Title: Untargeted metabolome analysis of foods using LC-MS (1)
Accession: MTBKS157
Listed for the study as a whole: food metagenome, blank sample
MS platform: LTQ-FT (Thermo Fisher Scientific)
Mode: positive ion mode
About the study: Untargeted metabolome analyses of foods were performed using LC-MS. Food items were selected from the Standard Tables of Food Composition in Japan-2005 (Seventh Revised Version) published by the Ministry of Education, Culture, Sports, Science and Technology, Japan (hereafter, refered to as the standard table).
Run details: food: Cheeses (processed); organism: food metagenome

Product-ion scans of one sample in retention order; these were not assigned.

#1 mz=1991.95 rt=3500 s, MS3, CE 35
1873.974,71;
1901.272,4;
1912.090,14;
1921.611,6;
1928.408,6;
1952.033,53;
1960.810,44;
1963.915,100;
1967.182,22;
1968.906,6;
1974.544,32;
1977.074,16;
1980.069,23;
1981.118,10

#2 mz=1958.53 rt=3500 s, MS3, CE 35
1832.618,11;
1843.646,15;
1851.807,4;
1856.760,9;
1891.151,5;
1903.683,9;
1910.792,22;
1913.809,4;
1921.895,13;
1929.733,8;
1941.002,30;
1944.815,100;
1945.912,31;
1952.286,55

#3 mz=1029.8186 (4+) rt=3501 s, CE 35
1864.477,8;
1911.394,19;
1916.325,20;
1933.038,74;
1942.821,9;
1962.210,12;
1963.131,72;
1965.231,63;
1967.664,15;
1974.338,42;
1980.925,15;
1984.281,11;
1988.115,10;
1991.327,100

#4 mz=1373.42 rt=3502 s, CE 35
443.183,100;
482.932,36;
711.529,24;
818.587,53;
864.537,18;
989.200,19;
1111.783,44;
1207.607,72;
1261.786,86;
1291.784,100;
1312.835,44;
1342.897,72;
1355.765,100

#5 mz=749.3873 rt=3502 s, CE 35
245.008,14;
246.007,14;
317.205,7;
360.124,54;
361.138,38;
391.176,23;
432.322,23;
488.218,6;
606.472,13;
634.202,31;
635.216,100;
645.001,7;
732.517,12;
739.894,6

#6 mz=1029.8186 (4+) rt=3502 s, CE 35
995.518,5;
1840.417,5;
1855.262,9;
1925.812,5;
1968.100,11;
1971.713,6;
1975.452,4;
1982.004,3;
1983.847,34;
1986.177,61;
1990.036,3;
1994.592,100;
1997.901,4

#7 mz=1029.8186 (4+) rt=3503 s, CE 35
1812.020,11;
1903.320,19;
1917.957,46;
1924.250,15;
1938.749,57;
1966.239,16;
1969.410,100;
1970.680,25;
1979.021,9;
1982.357,15;
1985.194,11;
1987.600,65;
1991.202,27;
1991.816,33

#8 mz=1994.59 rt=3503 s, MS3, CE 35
1850.927,9;
1856.116,24;
1881.669,21;
1894.443,15;
1900.637,100;
1929.823,8;
1932.179,22;
1937.841,28;
1956.407,20;
1957.495,33;
1959.938,9;
1961.877,11;
1967.230,61;
1990.789,13

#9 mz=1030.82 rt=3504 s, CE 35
455.323,19;
457.351,27;
530.105,13;
544.050,16;
635.158,25;
733.809,29;
763.976,100;
796.446,14;
821.809,14;
871.718,33;
890.687,33;
986.624,38;
1004.738,16;
1015.471,65

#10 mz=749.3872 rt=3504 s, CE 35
245.061,9;
360.167,79;
361.122,58;
390.483,8;
391.440,20;
431.225,19;
432.275,11;
487.459,6;
488.472,10;
531.374,5;
606.593,5;
634.338,20;
635.205,100;
716.246,6

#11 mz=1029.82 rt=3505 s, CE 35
436.164,100;
546.968,32;
730.021,45;
785.548,43;
1009.423,90

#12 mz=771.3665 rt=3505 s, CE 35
527.300,6;
628.456,18;
656.403,6;
674.416,100;
675.406,11;
727.471,3

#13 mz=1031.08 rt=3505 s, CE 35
411.046,63;
456.411,60;
652.790,45;
789.220,44;
832.641,72;
841.726,59;
918.571,74;
959.996,51;
965.173,78;
972.373,41;
973.747,74;
993.377,69;
999.037,58;
1016.267,100

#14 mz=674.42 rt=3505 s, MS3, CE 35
384.311,4;
412.256,3;
430.453,9;
509.335,3;
527.343,100;
528.444,5

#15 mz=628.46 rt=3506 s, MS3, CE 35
310.215,13;
313.154,11;
340.257,11;
358.344,9;
384.386,100;
409.380,47;
412.185,20;
464.405,8;
509.191,20;
556.374,78;
557.210,8;
566.422,62;
567.250,7;
584.449,21

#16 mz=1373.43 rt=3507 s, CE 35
1132.127,35;
1182.556,37;
1225.568,100;
1227.683,61;
1308.798,53;
1334.095,66

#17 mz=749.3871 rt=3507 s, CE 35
245.129,21;
246.095,5;
360.273,57;
361.323,69;
390.215,10;
391.221,7;
431.240,6;
432.402,6;
487.329,5;
531.157,6;
553.020,6;
607.253,15;
634.333,37;
635.263,100

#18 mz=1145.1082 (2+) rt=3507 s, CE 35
1062.518,12;
1851.757,8;
1899.976,7;
1950.219,8;
1955.007,8;
1967.417,10;
1969.060,63;
1970.563,15;
1971.572,9;
1975.296,23;
1977.387,32;
1979.209,100;
1987.954,34;
1989.232,9

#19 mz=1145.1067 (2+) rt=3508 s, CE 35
1062.842,8;
1483.745,11;
1484.733,8;
1887.851,18;
1925.267,25;
1931.096,12;
1937.688,13;
1938.516,100;
1946.606,20;
1968.067,11;
1974.541,40;
1976.078,25;
1995.513,11;
1996.142,22

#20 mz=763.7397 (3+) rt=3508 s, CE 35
714.247,10;
735.381,12;
742.277,21;
777.753,10;
1062.486,41;
1873.053,14;
1884.353,12;
1886.720,22;
1920.462,9;
1927.066,44;
1939.214,100;
1953.072,11;
1991.897,14;
1992.996,61

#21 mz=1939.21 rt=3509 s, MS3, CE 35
1719.273,10;
1809.636,47;
1824.535,11;
1829.487,13;
1834.688,41;
1851.339,11;
1863.201,57;
1875.807,39;
1888.629,13;
1897.005,87;
1906.152,59;
1909.081,100;
1916.851,32;
1922.030,21

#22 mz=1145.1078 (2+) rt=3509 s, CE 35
1483.611,10;
1800.423,13;
1881.787,17;
1896.339,88;
1917.227,49;
1921.851,12;
1924.897,10;
1927.070,9;
1935.001,33;
1964.750,100;
1968.992,11;
1980.196,20;
1986.947,10;
1996.277,16

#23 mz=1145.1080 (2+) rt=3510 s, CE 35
1063.020,5;
1555.583,5;
1884.934,4;
1906.774,12;
1930.394,100;
1937.138,5;
1944.523,10;
1954.583,14;
1960.955,5;
1974.624,6;
1986.301,19;
1992.259,5;
1995.289,3;
1997.290,3

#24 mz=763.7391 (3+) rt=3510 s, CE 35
708.702,35;
714.236,28;
735.356,26;
742.375,58;
806.484,49;
1062.447,100;
1910.207,37;
1942.910,37;
1962.813,21;
1973.866,67;
1977.727,22;
1991.064,25;
1999.005,69;
1999.939,19

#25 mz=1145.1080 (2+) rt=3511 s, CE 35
1828.513,86;
1860.036,47;
1869.087,40;
1887.557,41;
1910.034,100;
1930.375,55;
1946.310,86;
1956.672,46;
1958.046,80;
1959.094,46;
1969.636,80;
1980.309,93;
1986.114,42;
1991.648,74

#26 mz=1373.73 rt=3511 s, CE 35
868.595,64;
989.885,49;
1075.853,26;
1109.996,100;
1169.267,73;
1219.374,33;
1274.873,46;
1303.340,24;
1343.318,82

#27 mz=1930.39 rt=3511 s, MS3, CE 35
1702.760,9;
1754.583,11;
1762.881,8;
1795.265,6;
1800.594,5;
1824.662,16;
1849.135,29;
1862.802,6;
1890.490,71;
1894.883,9;
1900.637,10;
1909.619,100;
1919.731,6;
1927.733,16

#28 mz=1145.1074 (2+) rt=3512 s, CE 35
735.423,27;
806.359,66;
1232.547,36;
1483.748,87;
1554.844,50;
1821.316,41;
1930.683,27;
1964.626,41;
1970.992,58;
1972.739,29;
1977.901,100;
1988.183,27;
1988.808,46;
1992.815,25

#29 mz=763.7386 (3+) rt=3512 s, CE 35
1905.649,32;
1909.811,7;
1914.312,12;
1921.307,14;
1932.437,4;
1938.077,4;
1963.489,31;
1976.314,6;
1980.745,7;
1984.900,6;
1985.922,14;
1989.507,13;
1991.779,11;
1995.828,100

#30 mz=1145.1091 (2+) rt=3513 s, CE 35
1127.516,13;
1788.029,17;
1808.386,13;
1916.516,23;
1934.425,28;
1937.373,18;
1943.958,16;
1966.829,26;
1976.677,16;
1984.258,30;
1985.549,100;
1987.932,21;
1991.334,48;
1997.601,9

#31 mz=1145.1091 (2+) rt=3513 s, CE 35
1127.613,8;
1483.974,6;
1555.836,6;
1910.547,48;
1949.993,21;
1955.164,9;
1963.325,100;
1964.473,10;
1973.219,7;
1974.897,6;
1986.006,8;
1989.635,17;
1992.192,8;
1997.875,46

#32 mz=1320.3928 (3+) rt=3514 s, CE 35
1032.560,91;
1251.586,44;
1287.046,32;
1464.085,72;
1512.767,54;
1513.867,32;
1675.855,62;
1753.497,43;
1833.003,44;
1951.473,58;
1981.234,49;
1991.244,44;
1996.719,55;
1999.691,100

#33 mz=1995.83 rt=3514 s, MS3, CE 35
1846.713,18;
1860.268,19;
1890.703,16;
1903.768,14;
1909.317,23;
1919.779,18;
1935.474,14;
1942.883,54;
1957.262,83;
1966.298,10;
1971.213,69;
1982.392,10;
1983.442,13;
1986.167,100

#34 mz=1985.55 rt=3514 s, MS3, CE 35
1780.029,15;
1814.375,18;
1898.471,100;
1932.984,21;
1933.699,36;
1939.069,10;
1948.679,11;
1955.359,16;
1956.498,22;
1961.157,49;
1973.521,70;
1978.137,12;
1981.109,27;
1983.535,10

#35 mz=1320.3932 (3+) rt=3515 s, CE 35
1032.686,100;
1354.398,31;
1414.578,24;
1463.799,42;
1512.757,52;
1513.740,32;
1614.815,30;
1661.253,29;
1675.905,44;
1676.864,31;
1754.042,46;
1825.086,32;
1970.573,89;
1983.420,25

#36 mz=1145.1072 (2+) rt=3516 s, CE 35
806.370,3;
1885.638,4;
1902.478,4;
1903.124,9;
1940.310,18;
1943.880,5;
1961.257,3;
1975.783,31;
1976.564,3;
1984.752,10;
1990.725,59;
1995.246,100

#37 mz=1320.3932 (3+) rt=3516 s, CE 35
1032.603,92;
1033.652,23;
1172.944,19;
1237.809,37;
1251.581,41;
1354.421,60;
1463.639,36;
1464.356,100;
1512.874,45;
1513.945,28;
1614.816,23;
1675.845,32;
1676.919,26;
1753.843,38

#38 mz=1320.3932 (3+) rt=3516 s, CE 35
1032.587,70;
1251.574,20;
1268.794,21;
1464.061,48;
1512.816,52;
1513.745,19;
1614.951,34;
1675.743,40;
1753.812,41;
1867.770,39;
1976.596,24;
1978.222,21;
1986.954,93;
1996.913,100

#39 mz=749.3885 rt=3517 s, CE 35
216.986,4;
244.956,15;
360.141,90;
390.235,16;
431.358,13;
469.681,4;
487.067,9;
530.385,4;
606.017,11;
634.284,100;
635.938,7;
731.623,9;
740.013,4

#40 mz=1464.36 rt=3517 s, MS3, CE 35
677.941,64;
723.478,100;
1024.705,58;
1414.904,46

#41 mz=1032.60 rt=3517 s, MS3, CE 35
409.451,11;
620.508,12;
636.584,8;
638.312,22;
690.824,7;
707.449,11;
834.657,19;
836.462,7;
905.796,7;
915.896,8;
933.286,16;
988.102,8;
997.612,11;
1014.638,100

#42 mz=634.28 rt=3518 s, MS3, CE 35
319.060,43;
390.035,94;
487.233,100;
516.551,13;
606.369,52

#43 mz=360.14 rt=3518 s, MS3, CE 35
217.237,15;
245.132,100

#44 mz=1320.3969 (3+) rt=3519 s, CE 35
1032.593,100;
1152.761,23;
1251.524,32;
1268.595,26;
1272.874,23;
1354.449,38;
1414.642,26;
1463.714,43;
1464.325,46;
1512.761,58;
1513.723,42;
1614.907,31;
1675.717,53;
1753.436,42

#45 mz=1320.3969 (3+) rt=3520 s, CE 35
1032.530,24;
1172.907,9;
1251.744,9;
1268.689,9;
1463.702,13;
1512.852,12;
1675.785,13;
1753.732,17;
1932.294,100;
1947.044,8;
1979.138,11;
1981.598,11;
1987.633,22;
1993.905,19

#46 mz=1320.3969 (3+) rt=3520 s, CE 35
1032.567,100;
1033.635,41;
1237.751,44;
1251.739,40;
1273.001,42;
1354.689,49;
1464.133,58;
1512.788,46;
1513.832,44;
1615.465,35;
1661.337,46;
1675.765,48;
1676.881,36;
1754.026,53

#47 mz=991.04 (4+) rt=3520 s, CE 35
626.378,10;
757.100,7;
870.494,7;
903.519,18;
933.310,9;
976.593,100;
1032.591,27;
1033.647,12;
1251.548,20;
1305.097,8;
1354.943,11;
1464.130,22;
1464.937,8;
1956.298,7

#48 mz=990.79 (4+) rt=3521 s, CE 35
903.281,12;
965.531,14;
976.419,100;
1032.575,33;
1223.248,10;
1272.727,13;
1464.026,24;
1885.107,18;
1910.817,12;
1916.131,10;
1942.665,33;
1968.294,10;
1987.442,21;
1995.154,13

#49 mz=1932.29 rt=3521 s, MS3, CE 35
1032.462,7;
1669.929,18;
1847.167,5;
1856.120,100;
1858.992,14;
1887.155,24;
1897.335,8;
1903.518,11;
1906.272,13;
1911.813,43;
1919.442,49;
1922.189,15;
1928.548,84;
1930.570,13

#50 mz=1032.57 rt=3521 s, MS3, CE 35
390.219,7;
594.542,6;
620.430,9;
719.303,7;
737.682,8;
791.120,6;
802.503,6;
820.324,8;
834.585,22;
933.714,31;
988.616,13;
997.763,21;
1005.145,13;
1014.620,100

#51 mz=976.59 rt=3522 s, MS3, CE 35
392.299,18;
453.406,24;
557.966,31;
576.742,35;
626.050,78;
635.360,100;
699.534,31;
739.879,36;
756.480,16;
757.097,65;
757.705,53;
768.486,17;
908.505,35;
945.308,33

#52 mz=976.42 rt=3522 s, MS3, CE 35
340.118,23;
453.307,88;
577.340,56;
626.211,100;
635.016,27;
725.574,62;
748.455,19;
756.843,41;
757.680,43;
768.204,52;
908.560,17;
926.645,50;
938.822,45;
961.627,78

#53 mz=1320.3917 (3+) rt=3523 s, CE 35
1032.608,69;
1033.656,33;
1251.620,37;
1354.614,47;
1464.142,100;
1512.869,37;
1513.700,35;
1614.819,33;
1661.553,29;
1676.004,34;
1753.551,28;
1754.224,39;
1951.420,40;
1968.861,32

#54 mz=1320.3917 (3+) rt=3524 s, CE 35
1032.746,10;
1282.512,6;
1512.797,7;
1614.821,8;
1753.510,9;
1894.314,43;
1897.639,11;
1923.228,6;
1958.273,6;
1959.204,16;
1960.151,7;
1970.167,27;
1986.852,100;
1993.513,7

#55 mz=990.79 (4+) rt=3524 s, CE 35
757.883,4;
834.062,4;
857.920,6;
903.392,6;
976.340,21;
1032.581,6;
1907.433,12;
1913.363,7;
1919.067,6;
1951.619,7;
1957.199,100;
1962.159,5;
1984.210,10;
1989.052,12

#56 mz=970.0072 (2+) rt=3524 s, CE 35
735.300,30;
806.449,55;
887.471,50;
905.445,8;
1052.538,20;
1133.626,100;
1199.737,11;
1204.453,39;
1448.616,13;
1524.673,9;
1877.013,18;
1914.623,9;
1932.157,10;
1934.503,13

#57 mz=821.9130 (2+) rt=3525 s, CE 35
491.358,23;
564.357,8;
663.502,11;
735.430,76;
738.728,6;
739.416,39;
806.426,83;
837.500,86;
905.677,6;
908.643,100;
1152.537,69;
1153.603,6;
1199.564,7;
1378.792,10

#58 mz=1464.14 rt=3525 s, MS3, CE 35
483.509,7;
616.833,100;
795.411,18;
880.452,11;
1251.464,15;
1399.333,11;
1413.401,12;
1445.932,12

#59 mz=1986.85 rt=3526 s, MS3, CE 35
1058.656,5;
1844.300,4;
1871.362,44;
1884.675,5;
1890.400,17;
1892.831,9;
1894.823,4;
1928.566,100;
1937.062,13;
1953.631,6;
1964.160,6;
1971.741,10;
1977.663,36;
1979.271,41

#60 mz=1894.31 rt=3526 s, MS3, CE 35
539.874,13;
956.860,11;
1338.390,3;
1801.267,6;
1842.887,4;
1845.984,4;
1867.784,100;
1873.405,21;
1877.984,5
